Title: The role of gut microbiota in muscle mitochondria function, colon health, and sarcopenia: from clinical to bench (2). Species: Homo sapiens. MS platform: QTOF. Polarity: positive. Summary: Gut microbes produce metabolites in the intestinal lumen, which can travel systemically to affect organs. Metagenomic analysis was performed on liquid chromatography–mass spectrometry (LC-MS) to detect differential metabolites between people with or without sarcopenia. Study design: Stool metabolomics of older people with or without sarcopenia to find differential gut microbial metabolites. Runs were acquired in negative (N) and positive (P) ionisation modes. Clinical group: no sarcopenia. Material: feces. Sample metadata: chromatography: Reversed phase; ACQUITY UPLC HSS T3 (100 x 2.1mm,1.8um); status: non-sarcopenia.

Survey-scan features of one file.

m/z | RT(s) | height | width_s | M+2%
897.675 | 501 | 6.4e2 | 2 | -
898.679 | 501 | 6.0e2 | 2 | -
281.247 | 502 | 9.5e2 | 21 | -
558.295 | 502 | 9.2e2 | 3 | -
401.230 | 503 | 3.9e2 | 3 | -
694.139 | 503 | 2.4e2 | 5 | -
351.253 | 504 | 5.8e2 | 5 | -
295.227 | 504 | 5.4e2 | 27 | -
293.210 | 504 | 4.0e2 | 27 | -
309.205 | 504 | 2.7e2 | 4 | -
469.371 | 504 | 4.4e2 | 2 | -
251.201 | 504 | 3.9e2 | 9 | -
95.086 | 504 | 2.4e2 | 4 | -
157.018 | 505 | 6.1e2 | 35 | -
207.159 | 505 | 2.7e2 | 3 | -
391.245 | 506 | 6.5e2 | 4 | -
393.260 | 506 | 6.2e2 | 6 | -
353.268 | 506 | 4.4e2 | 2 | -
441.336 | 506 | 4.2e2 | 25 | -
332.279 | 506 | 4.1e2 | 25 | -
351.214 | 506 | 3.4e2 | 6 | -
328.248 | 506 | 3.1e2 | 3 | -
517.348 | 506 | 5.7e2 | 7 | -
303.232 | 506 | 4.1e2 | 2 | -
335.219 | 506 | 4.1e2 | 10 | -
158.997 | 506 | 2.9e2 | 2 | -
398.326 | 507 | 9.2e2 | 7 | -
338.967 | 507 | 3.6e2 | 13 | -
320.228 | 507 | 3.0e2 | 7 | -
355.285 | 508 | 4.1e2 | 2 | -
356.352 | 508 | 8.8e2 | 4 | -
314.269 | 508 | 8.0e2 | 28 | -
142.976 | 508 | 5.0e2 | 40 | -
395.276 | 508 | 4.0e2 | 3 | -
81.070 | 508 | 3.4e2 | 12 | -
101.950 | 509 | 8.4e2 | 34 | -
454.293 | 509 | 6.7e2 | 3 | -
459.346 | 509 | 3.4e2 | 10 | -
124.024 | 509 | 6.7e2 | 65 | -
475.341 | 509 | 4.3e2 | 17 | -
311.221 | 509 | 3.9e2 | 10 | -
256.964 | 510 | 9.2e2 | 22 | -
414.236 | 510 | 6.5e2 | 2 | -
321.240 | 510 | 4.9e2 | 28 | -
228.129 | 510 | 4.7e2 | 30 | -
473.324 | 510 | 4.4e2 | 7 | -
298.246 | 510 | 3.7e2 | 8 | -
158.964 | 510 | 3.0e2 | 5 | -
415.211 | 511 | 9.9e2 | 4 | -
437.192 | 511 | 6.1e2 | 2 | -
203.180 | 513 | 8.5e2 | 3 | -
147.117 | 513 | 4.6e2 | 3 | -
457.331 | 513 | 4.5e2 | 19 | -
109.101 | 513 | 4.4e2 | 2 | -
391.245 | 513 | 4.3e2 | 5 | -
335.258 | 513 | 3.0e2 | 3 | -
157.974 | 513 | 5.8e2 | 44 | -
351.253 | 513 | 2.8e2 | 4 | -
384.076 | 514 | 6.2e2 | 3 | -
386.073 | 514 | 4.0e2 | 2 | -
340.032 | 514 | 7.7e2 | 3 | -
352.050 | 514 | 6.2e2 | 4 | -
541.279 | 514 | 4.3e2 | 5 | -
553.189 | 514 | 4.2e2 | 2 | -
354.047 | 514 | 4.0e2 | 2 | -
496.339 | 514 | 3.5e2 | 2 | -
262.981 | 515 | 5.2e2 | 31 | -
80.948 | 515 | 4.4e2 | 7 | -
347.219 | 515 | 7.2e2 | 5 | -
307.227 | 515 | 6.8e2 | 4 | -
395.276 | 515 | 4.1e2 | 2 | -
158.997 | 516 | 3.3e2 | 4 | -
311.221 | 516 | 2.8e2 | 9 | -
333.203 | 517 | 4.8e2 | 27 | -
289.252 | 517 | 5.4e2 | 2 | -
454.388 | 517 | 3.5e2 | 2 | -
459.345 | 518 | 4.0e2 | 6 | -
298.246 | 518 | 2.8e2 | 5 | -
245.151 | 518 | 9.6e2 | 4 | -
337.235 | 518 | 6.6e2 | 25 | -
445.330 | 518 | 3.7e2 | 2 | -
335.219 | 519 | 2.8e2 | 11 | -
303.232 | 520 | 1.1e3 | 4 | -
158.964 | 520 | 3.0e2 | 3 | -
343.224 | 520 | 4.7e2 | 4 | -
542.487 | 520 | 3.7e2 | 2 | -
391.245 | 520 | 3.5e2 | 2 | -
344.108 | 520 | 3.3e2 | 2 | -
81.070 | 521 | 4.0e2 | 4 | -
492.245 | 521 | 3.1e2 | 2 | -
470.137 | 522 | 3.5e2 | 2 | -
320.228 | 522 | 3.0e2 | 3 | -
521.220 | 523 | 6.9e2 | 3 | -
448.342 | 523 | 3.4e2 | 8 | -
443.352 | 525 | 1.0e3 | 11 | -
344.279 | 526 | 5.2e2 | 2 | -
411.358 | 526 | 3.8e2 | 3 | -
255.232 | 526 | 3.1e2 | 2 | -
317.206 | 527 | 6.7e2 | 4 | -
104.108 | 527 | 4.7e2 | 2 | -
